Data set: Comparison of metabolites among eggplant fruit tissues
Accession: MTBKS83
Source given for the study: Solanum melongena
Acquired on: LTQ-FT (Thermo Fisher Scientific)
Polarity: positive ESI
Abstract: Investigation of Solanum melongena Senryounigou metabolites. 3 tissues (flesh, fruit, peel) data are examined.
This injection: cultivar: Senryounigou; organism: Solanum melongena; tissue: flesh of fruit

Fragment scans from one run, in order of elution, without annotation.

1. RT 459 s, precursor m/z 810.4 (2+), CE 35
{"data": [[666.1,19],[680.1,53],[681.1,11],[722.7,13],[736.7,100],[737.6,23],[787.9,9],[788.6,9],[1065.5,7],[1164.6,18],[1165.6,11],[1166.6,5],[1221.7,11],[1222.6,6]]}

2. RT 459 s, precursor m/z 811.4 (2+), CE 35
{"data": [[665.8,7],[666.6,11],[680.1,63],[681.0,15],[722.4,9],[723.1,9],[736.6,100],[737.6,18],[788.1,19],[793.1,8],[1065.6,6],[1164.6,19],[1165.6,12],[1221.8,7]]}

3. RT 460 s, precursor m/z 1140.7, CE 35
{"data": [[1010.5,3],[1011.5,3],[1053.7,5],[1081.6,100],[1082.7,67],[1083.7,21],[1084.7,7],[1111.7,3],[1121.6,41],[1122.6,20],[1123.7,7]]}

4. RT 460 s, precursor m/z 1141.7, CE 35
{"data": [[1010.6,5],[1081.6,100],[1082.6,63],[1083.7,28],[1084.6,5],[1121.7,32],[1122.7,24],[1123.6,8]]}

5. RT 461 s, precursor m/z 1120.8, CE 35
{"data": [[648.5,8],[665.2,21],[666.4,33],[671.5,4],[893.2,28],[989.9,9],[1003.6,8],[1043.3,3],[1044.5,35],[1084.6,27],[1085.8,14],[1102.6,100],[1103.9,10]]}

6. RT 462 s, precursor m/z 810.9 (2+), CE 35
{"data": [[665.9,13],[680.0,63],[681.1,12],[722.6,15],[727.8,10],[736.6,100],[737.5,16],[787.9,10],[788.7,13],[793.2,11],[1065.5,8],[1164.6,19],[1165.6,14],[1221.5,10]]}

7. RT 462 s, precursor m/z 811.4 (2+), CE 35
{"data": [[666.1,18],[680.1,54],[681.1,9],[722.7,14],[723.7,6],[727.9,6],[736.6,100],[737.6,29],[788.1,17],[793.2,7],[1065.5,7],[1164.6,17],[1165.6,13],[1221.6,8]]}

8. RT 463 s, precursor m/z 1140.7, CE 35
{"data": [[1010.7,4],[1053.7,5],[1081.7,100],[1082.7,56],[1083.7,22],[1084.6,5],[1111.9,3],[1121.7,39],[1122.7,25],[1123.8,6]]}

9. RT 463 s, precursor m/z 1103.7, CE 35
{"data": [[339.3,9],[485.3,10],[486.3,10],[647.4,24],[648.4,10],[665.4,100],[666.4,49],[667.4,9],[892.4,17],[893.5,9],[1043.3,32],[1044.6,20],[1083.7,19],[1084.7,18]]}

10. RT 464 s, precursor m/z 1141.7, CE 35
{"data": [[1010.6,4],[1081.6,100],[1082.7,64],[1083.7,26],[1084.6,6],[1121.6,32],[1122.6,22],[1123.8,9],[1124.8,3]]}

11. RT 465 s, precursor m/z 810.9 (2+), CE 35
{"data": [[666.2,14],[680.1,59],[681.1,13],[722.7,19],[736.6,100],[737.6,22],[788.2,16],[793.9,6],[994.5,6],[1065.6,8],[1164.6,15],[1165.6,9],[1221.6,9],[1222.7,6]]}

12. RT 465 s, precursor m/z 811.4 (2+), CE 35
{"data": [[666.0,10],[666.7,9],[680.1,53],[681.2,9],[722.7,19],[736.7,100],[737.6,21],[788.0,12],[788.8,6],[793.2,6],[1065.5,9],[1164.6,20],[1165.6,13],[1221.7,7]]}

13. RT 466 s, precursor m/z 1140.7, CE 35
{"data": [[1010.8,6],[1011.6,3],[1053.6,6],[1081.7,100],[1082.7,53],[1083.6,18],[1084.7,7],[1121.6,37],[1122.7,28],[1123.7,10],[1124.6,3]]}

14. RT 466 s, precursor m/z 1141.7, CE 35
{"data": [[1010.6,4],[1053.5,4],[1054.7,5],[1081.6,100],[1082.6,68],[1083.7,28],[1084.8,12],[1121.7,41],[1122.7,24],[1123.7,13],[1124.7,3]]}

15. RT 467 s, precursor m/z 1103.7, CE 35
{"data": [[485.3,16],[486.3,10],[632.2,8],[647.4,25],[665.4,100],[666.4,43],[667.4,13],[834.4,8],[892.5,11],[893.4,8],[1043.6,42],[1044.8,8],[1083.6,28],[1084.6,15]]}

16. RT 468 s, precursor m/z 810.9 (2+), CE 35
{"data": [[665.8,15],[666.5,16],[680.1,100],[681.1,23],[722.4,15],[723.1,21],[736.4,87],[737.1,96],[788.2,31],[789.1,13],[1065.5,15],[1164.5,32],[1165.6,23],[1221.8,13]]}

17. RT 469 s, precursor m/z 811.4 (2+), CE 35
{"data": [[666.2,22],[679.8,56],[680.6,47],[722.7,27],[736.4,100],[737.0,66],[737.7,27],[788.0,16],[788.7,12],[793.3,14],[1065.6,12],[1164.6,26],[1165.6,19],[1221.7,12]]}

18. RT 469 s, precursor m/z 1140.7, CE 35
{"data": [[1010.8,4],[1081.6,100],[1082.7,50],[1083.7,18],[1084.7,6],[1121.6,39],[1122.6,21],[1123.7,12]]}

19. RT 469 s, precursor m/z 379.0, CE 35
{"data": [[310.0,100],[311.1,13],[312.1,27]]}

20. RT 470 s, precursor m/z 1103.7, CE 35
{"data": [[485.3,18],[486.4,15],[504.2,8],[647.3,24],[665.3,100],[666.4,47],[667.4,7],[834.4,11],[892.3,11],[893.5,8],[1043.5,37],[1044.5,25],[1083.6,30],[1084.6,8]]}

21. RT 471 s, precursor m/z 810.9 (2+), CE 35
{"data": [[666.2,19],[680.1,59],[681.1,12],[722.6,17],[723.7,6],[736.6,100],[737.6,23],[788.0,11],[788.8,6],[793.4,5],[1065.6,9],[1164.5,19],[1165.6,11],[1221.7,11]]}

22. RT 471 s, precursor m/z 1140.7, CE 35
{"data": [[880.5,3],[1010.7,5],[1053.6,4],[1081.6,100],[1082.6,60],[1083.6,26],[1084.7,9],[1121.6,35],[1122.7,18],[1124.1,7]]}

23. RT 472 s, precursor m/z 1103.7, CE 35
{"data": [[485.4,11],[607.4,10],[647.5,26],[648.5,9],[665.3,100],[666.4,33],[667.5,9],[892.5,16],[893.4,12],[1043.4,32],[1044.5,23],[1045.5,10],[1083.7,20],[1084.6,10]]}

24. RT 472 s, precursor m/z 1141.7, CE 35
{"data": [[1081.7,100],[1082.7,45],[1083.6,25],[1084.7,7],[1121.7,32],[1122.7,22],[1123.7,10]]}

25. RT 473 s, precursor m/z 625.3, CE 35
{"data": [[395.4,14],[396.3,4],[413.3,41],[414.3,14],[450.4,4],[593.3,7],[607.4,100],[608.4,33]]}

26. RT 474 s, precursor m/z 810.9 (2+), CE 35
{"data": [[665.8,11],[666.6,16],[680.1,67],[681.0,12],[723.2,13],[727.7,9],[736.6,100],[737.6,21],[788.1,21],[793.2,8],[1065.5,8],[1164.6,23],[1165.5,11],[1221.6,12]]}

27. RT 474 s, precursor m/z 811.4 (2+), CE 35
{"data": [[666.1,13],[680.1,50],[681.1,10],[722.7,14],[736.7,100],[737.6,20],[787.9,13],[788.7,10],[793.3,6],[1065.5,9],[1164.6,19],[1165.7,10],[1221.6,7],[1222.6,5]]}

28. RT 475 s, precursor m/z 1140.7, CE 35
{"data": [[1010.6,5],[1081.7,100],[1082.7,50],[1083.8,20],[1084.8,6],[1112.0,4],[1121.7,33],[1122.6,21],[1123.8,9]]}

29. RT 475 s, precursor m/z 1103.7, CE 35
{"data": [[485.5,13],[486.5,9],[607.3,9],[632.4,8],[647.3,16],[665.3,100],[666.3,30],[667.4,8],[892.5,13],[893.5,7],[1043.4,25],[1044.5,18],[1083.7,21],[1084.6,12]]}

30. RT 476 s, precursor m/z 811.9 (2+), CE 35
{"data": [[666.1,22],[680.1,87],[681.1,15],[722.7,22],[727.7,10],[736.4,100],[737.1,91],[787.9,17],[788.5,10],[793.3,10],[1065.5,10],[1164.6,28],[1165.7,14],[1221.6,11]]}

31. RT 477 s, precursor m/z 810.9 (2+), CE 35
{"data": [[666.1,21],[680.1,62],[680.9,10],[722.7,19],[736.7,100],[737.6,20],[788.2,20],[793.2,5],[1065.5,9],[1066.5,6],[1164.6,20],[1165.6,15],[1221.5,10],[1222.7,5]]}

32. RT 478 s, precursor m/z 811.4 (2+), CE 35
{"data": [[666.1,16],[680.1,58],[681.1,10],[722.7,18],[727.8,8],[736.6,100],[737.6,18],[788.2,19],[793.3,10],[1065.5,6],[1164.5,20],[1165.6,14],[1221.6,6],[1222.6,6]]}

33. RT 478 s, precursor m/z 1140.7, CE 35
{"data": [[1010.6,5],[1053.6,5],[1081.7,100],[1082.6,50],[1083.7,22],[1084.8,6],[1121.7,45],[1122.7,25],[1123.8,14],[1124.8,3]]}

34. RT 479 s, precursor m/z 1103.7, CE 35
{"data": [[339.1,8],[485.4,17],[486.3,14],[607.5,11],[647.3,22],[665.3,100],[666.3,43],[859.4,11],[892.4,21],[1043.4,44],[1044.5,15],[1045.5,10],[1083.6,30],[1084.7,21]]}

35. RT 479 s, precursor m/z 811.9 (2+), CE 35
{"data": [[666.1,13],[680.1,54],[681.2,10],[722.5,11],[736.6,100],[737.5,23],[738.1,8],[788.2,18],[793.2,9],[1065.6,10],[1164.6,19],[1165.6,13],[1221.7,7],[1222.7,6]]}

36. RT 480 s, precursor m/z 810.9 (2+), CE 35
{"data": [[665.8,10],[666.6,8],[680.1,56],[681.2,11],[722.7,17],[736.7,100],[737.6,15],[788.2,16],[793.6,7],[1065.5,7],[1164.6,19],[1165.6,11],[1221.6,11],[1222.6,5]]}

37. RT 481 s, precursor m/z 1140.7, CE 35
{"data": [[914.4,4],[1010.7,4],[1054.7,3],[1081.7,100],[1082.7,58],[1083.6,27],[1084.6,10],[1121.6,38],[1122.7,31],[1123.7,11],[1124.7,5]]}

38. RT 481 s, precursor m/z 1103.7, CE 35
{"data": [[485.5,25],[486.4,12],[607.4,9],[647.4,30],[665.3,100],[666.3,44],[667.5,10],[892.5,15],[893.4,12],[1043.4,43],[1044.5,22],[1045.5,11],[1083.6,22],[1084.7,22]]}

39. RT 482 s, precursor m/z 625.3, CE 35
{"data": [[195.1,8],[381.3,10],[395.4,11],[411.3,9],[413.2,54],[414.4,23],[448.3,4],[450.4,3],[582.5,3],[593.5,11],[594.4,4],[607.4,100],[608.4,37],[609.5,7]]}

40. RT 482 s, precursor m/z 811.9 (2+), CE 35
{"data": [[665.9,9],[666.7,9],[679.8,29],[680.5,31],[722.7,18],[736.7,100],[737.6,22],[788.1,18],[789.3,7],[793.7,8],[1065.5,7],[1164.5,13],[1165.6,14],[1221.6,6]]}

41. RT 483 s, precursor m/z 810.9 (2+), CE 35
{"data": [[665.9,10],[666.5,8],[680.1,54],[681.0,12],[722.6,12],[736.7,100],[737.5,23],[788.2,13],[793.2,7],[1065.4,9],[1164.6,18],[1165.6,9],[1166.5,5],[1221.7,7]]}

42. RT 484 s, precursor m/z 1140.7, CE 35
{"data": [[1010.6,4],[1081.6,100],[1082.6,57],[1083.7,22],[1084.7,3],[1111.6,7],[1121.6,38],[1122.6,22],[1123.8,8]]}

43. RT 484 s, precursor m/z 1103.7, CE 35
{"data": [[485.4,11],[486.3,15],[504.4,8],[607.5,11],[647.2,19],[665.3,100],[666.3,33],[745.7,8],[892.3,16],[893.4,8],[1043.4,39],[1044.5,20],[1083.6,22],[1084.6,15]]}

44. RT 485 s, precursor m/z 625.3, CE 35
{"data": [[195.3,5],[381.3,6],[395.3,15],[411.3,5],[413.3,38],[414.4,12],[450.3,4],[593.2,11],[594.1,4],[607.3,100],[608.4,39]]}

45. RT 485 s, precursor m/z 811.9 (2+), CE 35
{"data": [[666.1,12],[667.0,6],[680.1,51],[681.1,11],[722.6,14],[736.6,100],[737.6,21],[787.9,8],[788.6,12],[793.6,8],[1065.5,7],[1066.6,6],[1164.6,17],[1165.5,8]]}

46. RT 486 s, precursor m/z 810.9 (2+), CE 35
{"data": [[666.1,17],[680.1,64],[681.1,12],[722.4,9],[728.0,6],[736.6,100],[737.5,20],[788.2,20],[793.2,9],[1065.6,10],[1164.6,15],[1165.7,11],[1221.6,11],[1222.7,7]]}

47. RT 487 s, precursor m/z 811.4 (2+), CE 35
{"data": [[665.9,12],[666.6,10],[680.1,66],[681.2,11],[723.2,9],[736.7,100],[737.6,21],[788.2,18],[793.3,7],[794.0,7],[1065.5,9],[1164.6,22],[1165.6,14],[1221.6,8]]}

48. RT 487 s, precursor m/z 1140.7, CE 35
{"data": [[1010.7,4],[1081.6,100],[1082.7,55],[1083.7,20],[1084.8,4],[1111.7,5],[1121.7,39],[1122.8,21],[1123.6,10],[1124.6,3]]}

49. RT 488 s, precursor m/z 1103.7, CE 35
{"data": [[485.3,16],[486.3,10],[607.4,11],[647.3,13],[648.4,8],[665.3,100],[666.5,50],[667.5,10],[834.4,9],[892.5,18],[1043.6,35],[1044.6,23],[1083.7,23],[1084.6,15]]}

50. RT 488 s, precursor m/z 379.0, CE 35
{"data": [[310.0,100],[311.0,14],[312.0,28]]}

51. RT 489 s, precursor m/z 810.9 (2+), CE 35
{"data": [[666.1,18],[680.1,62],[681.1,12],[722.4,8],[723.0,8],[736.6,100],[737.6,23],[788.1,20],[793.3,8],[994.6,7],[1065.6,6],[1164.6,15],[1165.6,9],[1221.6,6]]}

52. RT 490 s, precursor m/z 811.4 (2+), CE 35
{"data": [[665.9,9],[666.6,12],[680.1,60],[681.1,12],[722.3,5],[723.1,10],[736.6,100],[737.6,20],[788.1,16],[789.1,8],[1065.5,9],[1164.5,17],[1165.6,11],[1221.6,8]]}

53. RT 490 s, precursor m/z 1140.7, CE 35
{"data": [[1010.5,5],[1053.5,5],[1054.7,4],[1081.6,100],[1082.6,52],[1083.6,15],[1084.7,6],[1121.7,40],[1122.7,22],[1123.7,8]]}

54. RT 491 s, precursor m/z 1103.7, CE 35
{"data": [[339.3,6],[485.3,13],[607.3,13],[647.4,16],[665.3,100],[666.3,40],[667.4,9],[892.5,10],[893.4,7],[1043.5,34],[1044.5,24],[1083.6,18],[1084.7,8],[1085.6,6]]}

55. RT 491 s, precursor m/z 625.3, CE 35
{"data": [[195.2,3],[334.9,3],[363.2,3],[381.6,4],[382.5,4],[395.3,9],[396.3,4],[411.4,9],[413.2,52],[414.2,13],[593.4,10],[594.4,5],[607.4,100],[608.4,29]]}

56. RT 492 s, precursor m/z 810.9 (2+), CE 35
{"data": [[308.2,8],[666.1,20],[680.2,94],[681.0,16],[722.7,26],[727.6,11],[736.3,84],[737.1,100],[788.2,28],[793.5,9],[1065.5,15],[1164.6,30],[1165.5,20],[1221.6,13]]}

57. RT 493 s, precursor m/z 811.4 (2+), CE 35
{"data": [[666.1,15],[680.1,55],[681.0,16],[722.7,17],[736.6,100],[737.6,21],[788.2,20],[793.2,7],[794.1,6],[1065.5,6],[1164.6,18],[1165.6,12],[1221.6,9],[1222.6,7]]}

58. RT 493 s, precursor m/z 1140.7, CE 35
{"data": [[1010.6,4],[1011.7,4],[1053.6,3],[1081.6,100],[1082.6,53],[1083.6,22],[1084.7,6],[1121.7,40],[1122.7,24],[1123.7,12],[1124.6,3]]}

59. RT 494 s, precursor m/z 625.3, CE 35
{"data": [[336.5,3],[381.3,5],[395.3,12],[396.1,4],[411.4,5],[413.3,61],[414.4,10],[448.3,6],[450.4,5],[591.2,4],[593.2,12],[607.3,100],[608.5,31],[609.3,4]]}

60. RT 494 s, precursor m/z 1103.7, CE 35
{"data": [[485.3,11],[486.4,15],[607.3,8],[632.3,6],[647.4,17],[648.5,8],[665.4,100],[666.5,37],[745.4,6],[892.5,12],[1043.5,32],[1045.5,6],[1083.7,17],[1084.7,20]]}

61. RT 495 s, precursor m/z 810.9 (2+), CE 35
{"data": [[666.1,32],[680.1,99],[722.7,22],[727.8,13],[736.4,93],[737.1,100],[787.9,16],[788.6,20],[793.3,16],[1065.5,14],[1164.6,34],[1165.5,21],[1221.6,17],[1222.7,13]]}

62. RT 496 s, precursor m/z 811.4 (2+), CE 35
{"data": [[666.0,13],[680.1,54],[681.0,15],[722.4,10],[723.3,8],[736.6,100],[737.6,23],[788.2,19],[789.0,7],[1065.6,9],[1066.6,5],[1164.6,20],[1165.6,11],[1221.5,6]]}

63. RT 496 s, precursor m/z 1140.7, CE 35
{"data": [[1010.7,4],[1054.7,5],[1081.6,100],[1082.6,53],[1083.7,20],[1084.7,3],[1121.7,33],[1122.7,19],[1123.7,9]]}

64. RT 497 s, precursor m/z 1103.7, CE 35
{"data": [[339.3,8],[485.4,11],[486.4,12],[487.3,8],[607.4,14],[632.3,10],[647.4,23],[665.3,100],[666.3,33],[1043.4,20],[1044.4,28],[1045.5,9],[1083.6,21],[1084.7,10]]}

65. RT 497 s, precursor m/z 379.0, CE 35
{"data": [[310.1,100],[311.1,14],[312.0,28]]}

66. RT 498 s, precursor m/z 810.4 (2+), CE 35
{"data": [[665.9,12],[666.6,11],[680.1,64],[681.0,15],[722.7,19],[736.6,100],[737.5,21],[788.1,16],[793.3,8],[1065.6,11],[1164.5,16],[1165.7,12],[1221.6,7],[1222.7,9]]}

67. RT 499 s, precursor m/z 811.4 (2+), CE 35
{"data": [[666.1,27],[680.1,94],[681.1,16],[722.7,24],[736.4,93],[737.1,100],[787.9,16],[788.6,17],[793.4,15],[1065.6,17],[1066.5,11],[1164.6,27],[1165.5,18],[1221.6,11]]}

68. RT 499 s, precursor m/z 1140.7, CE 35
{"data": [[1010.6,4],[1081.6,100],[1082.7,47],[1083.7,20],[1084.6,4],[1121.6,35],[1122.7,25],[1123.7,5],[1124.7,3]]}

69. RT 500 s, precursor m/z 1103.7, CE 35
{"data": [[485.3,15],[486.4,9],[607.5,12],[647.3,19],[665.3,100],[666.4,36],[667.3,12],[834.3,10],[892.4,14],[1043.5,31],[1044.5,16],[1045.4,8],[1083.6,22],[1084.6,12]]}

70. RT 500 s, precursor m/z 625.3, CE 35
{"data": [[363.4,5],[381.3,3],[395.3,15],[413.2,35],[414.3,7],[593.3,8],[607.4,100],[608.3,28],[609.3,4]]}

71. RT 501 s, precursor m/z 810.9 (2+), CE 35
{"data": [[666.0,11],[666.8,9],[680.1,52],[681.1,12],[722.7,13],[736.7,100],[737.6,25],[788.2,18],[793.2,9],[994.5,5],[1065.5,10],[1164.6,20],[1165.6,11],[1221.6,9]]}

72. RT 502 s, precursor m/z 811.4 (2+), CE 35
{"data": [[665.9,8],[666.7,12],[679.8,39],[680.5,43],[722.6,16],[736.6,100],[737.6,28],[788.1,27],[793.3,10],[994.5,7],[1065.7,10],[1164.6,24],[1165.6,14],[1221.6,8]]}

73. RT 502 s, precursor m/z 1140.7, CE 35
{"data": [[914.8,3],[1010.6,4],[1011.6,3],[1081.7,100],[1082.7,47],[1083.7,19],[1084.8,5],[1111.7,4],[1121.6,43],[1122.7,23],[1123.7,10]]}

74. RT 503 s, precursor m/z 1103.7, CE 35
{"data": [[339.3,7],[485.3,10],[486.2,7],[607.4,8],[647.3,21],[665.3,100],[666.4,28],[892.4,11],[1043.4,26],[1044.5,16],[1045.6,7],[1083.6,15],[1084.6,11],[1085.7,6]]}

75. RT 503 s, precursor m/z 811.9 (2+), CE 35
{"data": [[666.1,19],[679.8,47],[680.4,40],[681.0,23],[722.6,24],[736.4,91],[737.1,100],[788.2,31],[793.2,12],[1065.5,14],[1164.6,27],[1165.5,18],[1166.6,11],[1221.6,15]]}

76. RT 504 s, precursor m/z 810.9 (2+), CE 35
{"data": [[666.1,19],[680.1,62],[681.1,11],[722.6,14],[728.0,8],[736.6,100],[737.6,17],[788.1,17],[793.3,9],[1065.5,7],[1164.6,20],[1165.7,8],[1221.7,8],[1222.6,5]]}

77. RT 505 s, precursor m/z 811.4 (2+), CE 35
{"data": [[666.1,30],[680.1,100],[681.1,18],[722.4,12],[723.1,13],[736.3,82],[737.0,73],[737.6,32],[788.2,33],[793.5,10],[1065.5,14],[1164.6,36],[1165.6,16],[1221.7,14]]}

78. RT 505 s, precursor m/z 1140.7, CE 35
{"data": [[1010.6,5],[1011.5,4],[1053.7,5],[1081.7,100],[1082.7,41],[1083.7,21],[1084.7,7],[1111.6,3],[1121.7,40],[1122.7,22],[1123.7,10]]}

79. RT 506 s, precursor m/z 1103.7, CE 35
{"data": [[485.5,18],[486.4,12],[607.3,10],[647.3,20],[648.3,10],[665.4,100],[666.4,35],[667.4,12],[891.7,11],[892.6,10],[1043.4,34],[1044.5,15],[1083.6,20],[1084.7,11]]}

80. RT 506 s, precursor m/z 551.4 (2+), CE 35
{"data": [[210.3,8],[211.6,8],[324.3,93],[325.3,13],[486.0,7],[494.9,11],[632.5,8],[720.4,10],[778.3,100],[779.2,47],[780.2,10],[859.5,13],[874.4,8],[988.6,28]]}

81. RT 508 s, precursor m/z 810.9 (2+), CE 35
{"data": [[666.2,26],[680.2,100],[681.1,19],[722.7,23],[727.7,9],[736.4,91],[737.1,95],[787.9,15],[788.6,11],[793.4,13],[1065.6,13],[1164.6,25],[1165.6,21],[1221.6,16]]}

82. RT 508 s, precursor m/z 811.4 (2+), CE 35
{"data": [[666.1,23],[679.9,51],[680.6,53],[722.7,21],[728.0,12],[736.4,79],[737.1,100],[738.1,12],[787.9,13],[788.6,26],[1065.5,15],[1164.6,29],[1165.6,20],[1221.6,17]]}

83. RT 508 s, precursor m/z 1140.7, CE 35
{"data": [[1010.5,5],[1011.5,4],[1053.5,4],[1081.6,100],[1082.6,60],[1083.6,26],[1084.6,7],[1111.5,3],[1121.7,41],[1122.7,25],[1123.8,10]]}

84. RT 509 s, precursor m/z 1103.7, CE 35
{"data": [[339.2,10],[485.4,14],[607.3,14],[632.3,13],[647.4,26],[665.3,100],[666.4,47],[892.4,16],[893.3,13],[1043.4,46],[1044.6,19],[1045.6,13],[1083.6,21],[1084.7,19]]}

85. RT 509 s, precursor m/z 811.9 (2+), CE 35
{"data": [[665.9,18],[680.1,82],[681.0,20],[722.4,12],[723.1,14],[736.4,100],[737.1,90],[787.9,17],[788.5,16],[793.3,10],[1065.6,13],[1164.6,33],[1165.6,17],[1221.7,12]]}

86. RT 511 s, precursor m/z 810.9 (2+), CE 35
{"data": [[666.1,28],[679.8,63],[680.6,54],[722.6,22],[736.4,98],[737.1,100],[788.1,20],[994.5,10],[1065.5,16],[1066.5,10],[1164.6,33],[1165.6,19],[1221.6,15],[1222.6,11]]}

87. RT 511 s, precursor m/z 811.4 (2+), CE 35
{"data": [[666.1,17],[679.8,39],[680.6,25],[681.5,5],[722.7,11],[736.7,100],[737.6,21],[788.1,16],[793.7,10],[1065.6,8],[1066.6,6],[1164.6,21],[1165.6,10],[1221.5,8]]}

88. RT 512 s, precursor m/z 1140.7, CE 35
{"data": [[1054.8,5],[1081.7,100],[1082.7,56],[1083.7,21],[1121.7,38],[1122.7,24],[1123.8,13],[1124.8,4]]}

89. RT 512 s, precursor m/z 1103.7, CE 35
{"data": [[485.4,15],[486.4,11],[632.3,8],[647.4,25],[648.4,7],[665.3,100],[666.4,34],[667.3,7],[892.5,19],[1043.5,37],[1044.4,20],[1045.5,8],[1083.7,15],[1084.7,12]]}

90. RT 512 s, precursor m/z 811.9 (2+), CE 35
{"data": [[666.2,15],[680.2,55],[680.9,9],[722.7,14],[727.8,6],[736.7,100],[737.6,22],[787.9,12],[788.6,8],[793.3,5],[1065.5,7],[1164.6,18],[1165.6,9],[1221.6,9]]}

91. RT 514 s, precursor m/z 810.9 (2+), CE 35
{"data": [[666.1,18],[680.2,67],[681.1,14],[722.6,20],[727.7,9],[736.7,100],[737.6,19],[787.9,11],[788.6,10],[793.6,12],[1065.6,10],[1164.6,18],[1165.6,11],[1221.6,8]]}
